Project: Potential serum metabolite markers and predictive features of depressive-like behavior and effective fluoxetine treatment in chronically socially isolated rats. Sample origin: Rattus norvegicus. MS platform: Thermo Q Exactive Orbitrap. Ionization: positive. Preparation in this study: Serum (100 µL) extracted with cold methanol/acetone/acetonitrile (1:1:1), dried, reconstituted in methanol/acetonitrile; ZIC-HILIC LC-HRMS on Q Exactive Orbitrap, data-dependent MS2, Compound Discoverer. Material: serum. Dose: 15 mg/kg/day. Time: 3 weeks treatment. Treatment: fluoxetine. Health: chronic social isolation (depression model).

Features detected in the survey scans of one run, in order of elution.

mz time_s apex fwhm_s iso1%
234.0819 735 3.1e5 10 -
496.3388 735 2.8e5 145 -
107.0467 735 2.6e5 10 -
63.0483 735 2.1e5 13 -
92.0463 735 1.4e5 13 -
118.0790 735 1.3e5 10 -
251.0995 735 8.1e4 46 -
252.1073 735 7.8e4 23 -
274.0900 735 5.7e4 10 -
336.1912 735 5.6e4 13 -
522.3547 735 5.4e4 165 -
782.5664 735 5.0e4 161 -
553.7764 735 4.9e4 16 -
83.0492 735 4.2e4 19 -
92.1101 735 3.9e4 138 -
146.0599 735 3.8e4 125 -
808.5803 735 3.5e4 33 -
134.0810 735 3.3e4 96 -
75.0558 735 3.1e4 26 -
159.1126 735 2.8e4 26 -
896.4839 738 8.2e5 13 105
249.1075 738 3.8e5 13 -
244.1286 738 1.9e5 13 -
234.0967 738 9.2e4 26 -
139.0551 741 7.9e5 13 -
141.1132 741 5.2e5 39 -
175.0824 741 3.9e5 13 -
178.0084 741 3.1e5 13 -
199.9904 741 1.4e5 13 -
138.0546 741 7.7e4 26 -
81.0469 741 4.4e4 23 -
182.0810 741 3.5e4 138 -
145.1051 741 3.3e4 69 -
118.0814 741 2.8e4 39 -
165.0100 748 2.8e4 102 -
114.0661 751 8.3e5 23 -
141.1132 751 5.7e5 30 -
164.0915 751 4.0e5 13 -
148.0424 751 2.7e5 13 -
309.1285 751 2.6e5 33 11
